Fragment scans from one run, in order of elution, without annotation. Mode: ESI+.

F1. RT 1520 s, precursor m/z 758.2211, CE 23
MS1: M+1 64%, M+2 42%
121.108 [5%]; 149.045 [11%]; 173.932 [5%]; 173.942 [5%]; 220.997 [5%]; 221.084 [25%]; 225.043 [11%]; 239.095 [20%]; 281.051 [39%]; 299.062 [100%]; 341.018 [6%]; 355.070 [46%]; 359.028 [48%]; 415.036 [31%]; 429.088 [58%]; 440.194 [6%]; 484.896 [6%]; 503.107 [48%]; 523.399 [6%]; 585.102 [7%]; 758.224 [11%]

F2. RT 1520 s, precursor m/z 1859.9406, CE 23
202.089 [43%]; 214.929 [23%]; 216.024 [23%]; 228.958 [65%]; 228.973 [100%]; 255.946 [26%]; 283.701 [25%]; 327.431 [28%]; 372.138 [25%]; 1560.541 [32%]

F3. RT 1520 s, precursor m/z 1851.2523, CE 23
181.993 [12%]; 192.183 [11%]; 196.248 [12%]; 228.969 [100%]; 318.525 [12%]; 383.931 [15%]; 496.751 [13%]; 552.419 [13%]; 892.282 [13%]; 910.687 [14%]; 1780.177 [14%]

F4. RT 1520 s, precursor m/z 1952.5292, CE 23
210.391 [86%]; 237.152 [91%]; 266.378 [88%]; 322.832 [85%]; 468.280 [87%]; 691.896 [100%]; 702.315 [99%]; 1197.261 [81%]; 1334.803 [90%]; 1685.472 [95%]

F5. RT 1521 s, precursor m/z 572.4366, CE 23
91.082 [70%]; 228.968 [100%]; 305.162 [72%]; 348.044 [76%]

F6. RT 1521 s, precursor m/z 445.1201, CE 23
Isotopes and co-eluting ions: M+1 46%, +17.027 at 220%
52.050 [72%]; 76.057 [74%]; 88.978 [100%]; 150.073 [74%]; 228.959 [83%]

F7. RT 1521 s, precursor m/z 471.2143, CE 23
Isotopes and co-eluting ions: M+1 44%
96.990 [15%]; 228.966 [20%]; 401.778 [16%]; 471.215 [100%]

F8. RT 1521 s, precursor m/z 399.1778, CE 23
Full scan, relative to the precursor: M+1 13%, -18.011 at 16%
86.151 [2%]; 88.432 [2%]; 101.118 [2%]; 107.241 [2%]; 257.261 [2%]; 329.419 [2%]; 399.178 [100%]

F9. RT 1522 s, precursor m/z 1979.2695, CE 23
172.984 [93%]; 176.863 [81%]; 228.965 [100%]; 238.426 [87%]; 471.788 [84%]; 933.135 [98%]; 1518.531 [94%]

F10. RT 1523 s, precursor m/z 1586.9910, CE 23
174.334 [21%]; 202.078 [100%]; 377.109 [22%]; 442.504 [19%]; 482.304 [19%]; 667.789 [19%]; 741.874 [20%]; 1000.081 [25%]

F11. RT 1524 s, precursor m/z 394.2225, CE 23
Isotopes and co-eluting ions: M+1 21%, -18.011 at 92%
67.079 [19%]; 70.937 [17%]; 106.889 [19%]; 118.974 [18%]; 186.827 [21%]; 202.078 [100%]; 257.034 [19%]

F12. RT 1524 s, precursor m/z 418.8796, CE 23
50.009 [15%]; 79.922 [15%]; 86.962 [19%]; 202.078 [100%]; 228.966 [37%]; 244.056 [17%]; 311.033 [18%]; 336.416 [18%]

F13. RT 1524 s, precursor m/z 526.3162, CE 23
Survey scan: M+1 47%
58.935 [14%]; 81.973 [17%]; 153.004 [18%]; 202.078 [100%]; 228.964 [59%]; 249.053 [17%]; 339.876 [15%]; 372.940 [15%]; 375.670 [16%]; 411.955 [15%]

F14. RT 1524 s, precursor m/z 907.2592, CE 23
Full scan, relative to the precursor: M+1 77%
95.185 [24%]; 97.631 [26%]; 175.663 [24%]; 202.078 [100%]; 280.388 [27%]

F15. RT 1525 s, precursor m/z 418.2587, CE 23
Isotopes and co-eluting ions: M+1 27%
65.003 [15%]; 138.973 [19%]; 156.188 [15%]; 160.184 [18%]; 160.920 [18%]; 202.078 [100%]; 228.965 [33%]; 361.878 [17%]; 364.269 [16%]

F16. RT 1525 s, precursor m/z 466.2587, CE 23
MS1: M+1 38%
126.133 [20%]; 180.074 [18%]; 202.078 [100%]; 203.083 [26%]; 215.933 [19%]; 228.963 [21%]; 410.097 [23%]

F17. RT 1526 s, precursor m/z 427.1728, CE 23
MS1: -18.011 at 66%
50.971 [22%]; 97.880 [26%]; 126.101 [21%]; 147.162 [20%]; 187.887 [23%]; 199.781 [22%]; 228.970 [26%]; 312.126 [21%]; 329.231 [26%]; 332.720 [24%]; 362.427 [25%]; 427.173 [100%]

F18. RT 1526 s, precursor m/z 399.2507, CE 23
103.085 [32%]; 120.037 [29%]; 127.876 [31%]; 169.851 [34%]; 173.866 [30%]; 228.971 [100%]; 386.771 [41%]

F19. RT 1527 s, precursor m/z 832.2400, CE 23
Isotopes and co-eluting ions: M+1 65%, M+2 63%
134.086 [7%]; 202.066 [20%]; 221.085 [11%]; 221.861 [8%]; 228.968 [16%]; 239.095 [11%]; 242.795 [8%]; 281.052 [15%]; 299.062 [16%]; 355.070 [100%]; 359.029 [13%]; 415.038 [18%]; 429.089 [13%]

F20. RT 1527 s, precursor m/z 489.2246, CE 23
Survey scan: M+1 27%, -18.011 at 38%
57.910 [5%]; 65.021 [4%]; 79.025 [5%]; 140.117 [5%]; 163.038 [5%]; 222.766 [6%]; 228.961 [11%]; 360.686 [5%]; 374.945 [5%]; 410.433 [5%]; 489.224 [100%]

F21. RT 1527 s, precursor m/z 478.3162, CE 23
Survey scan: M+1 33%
116.977 [66%]; 213.174 [68%]; 228.964 [100%]; 305.039 [65%]; 409.765 [64%]; 432.493 [66%]

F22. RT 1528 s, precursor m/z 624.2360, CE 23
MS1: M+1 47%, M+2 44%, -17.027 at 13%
79.984 [79%]; 92.918 [74%]; 228.963 [84%]; 277.260 [68%]; 347.270 [75%]; 382.040 [62%]; 564.152 [100%]

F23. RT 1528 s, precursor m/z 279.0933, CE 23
85.007 [4%]; 86.002 [4%]; 119.094 [5%]; 120.908 [4%]; 228.961 [6%]; 252.116 [5%]; 279.093 [100%]

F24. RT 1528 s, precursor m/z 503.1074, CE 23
136.153 [31%]; 167.056 [37%]; 223.913 [25%]; 241.982 [29%]; 268.252 [35%]; 281.051 [44%]; 299.062 [81%]; 341.020 [29%]; 415.037 [100%]

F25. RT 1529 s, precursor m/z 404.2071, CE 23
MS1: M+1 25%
188.857 [52%]; 202.089 [100%]; 204.259 [43%]; 228.967 [70%]

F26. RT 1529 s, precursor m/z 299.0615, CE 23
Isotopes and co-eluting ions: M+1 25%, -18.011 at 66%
129.839 [63%]; 192.183 [54%]; 202.089 [100%]; 225.128 [91%]; 281.053 [79%]; 299.063 [51%]

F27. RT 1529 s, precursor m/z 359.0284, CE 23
63.048 [73%]; 107.051 [74%]; 151.976 [79%]; 205.110 [88%]; 318.670 [100%]; 327.973 [76%]; 359.025 [82%]

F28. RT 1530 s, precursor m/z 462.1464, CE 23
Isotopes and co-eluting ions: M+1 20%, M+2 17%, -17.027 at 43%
76.954 [70%]; 84.088 [76%]; 90.906 [76%]; 117.109 [75%]; 175.060 [69%]; 447.412 [100%]

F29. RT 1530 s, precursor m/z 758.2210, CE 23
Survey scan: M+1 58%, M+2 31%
149.045 [14%]; 162.903 [5%]; 167.056 [11%]; 221.085 [23%]; 225.044 [13%]; 239.095 [14%]; 281.051 [41%]; 295.103 [11%]; 299.062 [100%]; 341.018 [9%]; 355.070 [30%]; 359.029 [34%]; 374.751 [4%]; 415.036 [45%]; 429.088 [61%]; 503.108 [48%]; 617.838 [4%]; 737.857 [5%]; 758.221 [8%]

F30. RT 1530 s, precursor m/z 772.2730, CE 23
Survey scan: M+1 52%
82.945 [65%]; 93.015 [42%]; 202.066 [90%]; 228.962 [100%]; 325.752 [52%]; 760.999 [49%]

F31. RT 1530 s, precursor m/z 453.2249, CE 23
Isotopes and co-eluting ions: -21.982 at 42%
118.100 [27%]; 211.794 [29%]; 228.966 [66%]; 278.299 [27%]; 289.701 [26%]; 453.226 [100%]

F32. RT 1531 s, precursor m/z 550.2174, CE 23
103.912 [48%]; 117.899 [53%]; 199.034 [47%]; 202.066 [100%]; 350.911 [62%]; 472.147 [47%]

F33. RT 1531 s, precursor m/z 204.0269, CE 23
93.994 [12%]; 100.110 [16%]; 169.039 [12%]; 169.799 [13%]; 204.027 [100%]

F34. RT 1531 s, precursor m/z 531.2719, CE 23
102.023 [13%]; 122.948 [14%]; 228.966 [100%]; 531.271 [59%]

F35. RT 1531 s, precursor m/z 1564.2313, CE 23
202.089 [100%]; 334.110 [49%]; 1300.772 [61%]

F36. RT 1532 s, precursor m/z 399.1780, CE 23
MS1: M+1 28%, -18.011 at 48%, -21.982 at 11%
58.022 [2%]; 64.896 [2%]; 86.985 [2%]; 139.000 [2%]; 163.000 [2%]; 199.072 [2%]; 202.089 [4%]; 399.178 [100%]

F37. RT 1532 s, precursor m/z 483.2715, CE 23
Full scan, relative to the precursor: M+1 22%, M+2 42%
63.898 [60%]; 127.042 [64%]; 138.908 [52%]; 199.914 [65%]; 202.089 [100%]; 230.293 [61%]; 260.268 [51%]

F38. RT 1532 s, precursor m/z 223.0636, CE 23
79.110 [21%]; 88.986 [25%]; 146.147 [21%]; 223.064 [100%]

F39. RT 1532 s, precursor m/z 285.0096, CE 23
223.013 [56%]; 228.967 [100%]

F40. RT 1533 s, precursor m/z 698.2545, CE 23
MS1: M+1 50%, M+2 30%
144.111 [66%]; 168.046 [53%]; 182.918 [65%]; 202.089 [100%]; 228.960 [74%]; 239.096 [70%]; 291.776 [61%]; 441.478 [58%]; 546.227 [64%]

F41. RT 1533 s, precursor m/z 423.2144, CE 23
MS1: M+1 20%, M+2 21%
197.848 [6%]; 228.965 [10%]; 243.006 [6%]; 262.151 [6%]; 281.289 [5%]; 300.015 [6%]; 343.135 [5%]; 418.087 [5%]; 423.214 [100%]

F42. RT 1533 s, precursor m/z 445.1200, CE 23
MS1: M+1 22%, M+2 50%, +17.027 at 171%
59.811 [38%]; 73.395 [36%]; 86.706 [42%]; 107.458 [32%]; 117.775 [36%]; 122.205 [33%]; 136.922 [35%]; 196.432 [34%]; 228.963 [100%]; 359.028 [92%]

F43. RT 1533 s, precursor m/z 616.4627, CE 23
89.060 [100%]; 119.073 [55%]; 188.007 [60%]; 285.079 [68%]; 492.013 [67%]; 583.162 [61%]

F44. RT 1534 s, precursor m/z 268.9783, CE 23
103.019 [86%]; 196.024 [81%]; 228.969 [100%]

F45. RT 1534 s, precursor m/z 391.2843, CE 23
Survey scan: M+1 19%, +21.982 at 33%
51.347 [91%]; 59.238 [81%]; 72.866 [77%]; 79.679 [77%]; 100.522 [85%]; 164.303 [87%]; 174.587 [75%]; 174.843 [100%]; 219.977 [76%]

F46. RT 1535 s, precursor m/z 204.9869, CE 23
88.978 [16%]; 176.894 [9%]; 204.987 [100%]

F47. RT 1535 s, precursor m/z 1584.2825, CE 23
472.006 [100%]; 573.837 [98%]; 609.388 [80%]; 626.908 [99%]; 666.969 [87%]; 1290.228 [96%]

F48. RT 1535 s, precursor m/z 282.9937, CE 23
111.111 [45%]; 120.960 [45%]; 156.018 [54%]; 202.066 [89%]; 209.868 [44%]; 228.969 [100%]; 241.224 [48%]; 250.205 [44%]

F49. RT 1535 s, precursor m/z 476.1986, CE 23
151.997 [99%]; 217.055 [78%]; 228.967 [100%]; 284.201 [75%]; 407.989 [90%]; 447.980 [77%]

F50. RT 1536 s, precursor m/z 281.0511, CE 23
52.066 [31%]; 53.520 [27%]; 63.870 [30%]; 66.367 [28%]; 77.542 [36%]; 88.863 [30%]; 91.509 [28%]; 281.051 [100%]

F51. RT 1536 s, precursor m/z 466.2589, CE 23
119.115 [66%]; 157.931 [72%]; 228.963 [100%]; 322.803 [80%]; 350.411 [67%]; 359.330 [95%]

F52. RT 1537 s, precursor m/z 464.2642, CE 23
57.906 [67%]; 87.961 [61%]; 144.812 [58%]; 166.894 [63%]; 228.970 [100%]; 236.151 [62%]

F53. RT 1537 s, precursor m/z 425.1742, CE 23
53.050 [24%]; 228.956 [43%]; 228.972 [100%]; 425.175 [62%]

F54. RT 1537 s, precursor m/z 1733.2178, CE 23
154.016 [85%]; 155.968 [100%]; 223.128 [98%]; 230.055 [80%]; 233.146 [85%]; 309.965 [76%]; 522.398 [92%]; 669.646 [86%]; 840.189 [85%]; 1015.639 [99%]; 1048.003 [90%]

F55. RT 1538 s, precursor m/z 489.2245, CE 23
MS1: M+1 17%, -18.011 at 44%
53.945 [5%]; 88.978 [6%]; 180.145 [5%]; 203.085 [23%]; 228.965 [12%]; 328.848 [5%]; 477.389 [5%]; 489.225 [100%]

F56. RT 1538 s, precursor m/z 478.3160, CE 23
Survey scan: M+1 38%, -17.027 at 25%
228.963 [100%]; 331.172 [42%]; 336.839 [33%]; 417.079 [32%]; 417.369 [26%]; 472.030 [26%]

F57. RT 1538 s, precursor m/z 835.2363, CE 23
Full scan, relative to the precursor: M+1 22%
88.978 [57%]; 107.967 [83%]; 112.104 [58%]; 170.090 [52%]; 202.089 [100%]; 207.967 [58%]; 249.985 [52%]; 255.973 [63%]; 260.744 [51%]; 355.068 [58%]; 356.071 [83%]; 357.068 [57%]; 416.302 [55%]

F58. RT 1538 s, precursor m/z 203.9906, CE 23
48.037 [19%]; 54.054 [20%]; 71.005 [18%]; 88.978 [18%]; 202.078 [100%]; 203.991 [60%]

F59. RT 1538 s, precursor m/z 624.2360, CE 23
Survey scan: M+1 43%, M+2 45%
202.078 [100%]; 284.745 [15%]; 299.285 [14%]; 407.932 [16%]; 436.016 [15%]

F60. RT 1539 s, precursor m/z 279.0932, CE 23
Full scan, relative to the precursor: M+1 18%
122.837 [5%]; 202.078 [26%]; 279.093 [100%]

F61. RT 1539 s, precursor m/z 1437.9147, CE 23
202.078 [100%]; 282.710 [20%]; 336.028 [22%]; 394.716 [20%]; 989.082 [20%]; 1199.340 [23%]

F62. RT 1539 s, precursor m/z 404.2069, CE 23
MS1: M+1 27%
57.004 [16%]; 59.065 [16%]; 62.972 [17%]; 175.847 [17%]; 199.049 [19%]; 200.985 [15%]; 202.078 [100%]; 203.081 [18%]; 228.967 [24%]; 344.793 [18%]

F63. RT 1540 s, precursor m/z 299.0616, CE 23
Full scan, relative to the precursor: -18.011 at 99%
76.881 [23%]; 90.935 [17%]; 112.052 [17%]; 202.078 [100%]; 225.128 [19%]; 259.909 [19%]

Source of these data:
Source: Homo sapiens
Instrument: Thermo Orbitrap Exploris 240
Material: cultured fibroblast cells
Time: 48 hours post infection
Treatment: mock infection
Strain: HFF-hTERT fibroblasts
Sample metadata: sample source: Primary human fibroblast cells (HFF); infection status: Uninfected
Title: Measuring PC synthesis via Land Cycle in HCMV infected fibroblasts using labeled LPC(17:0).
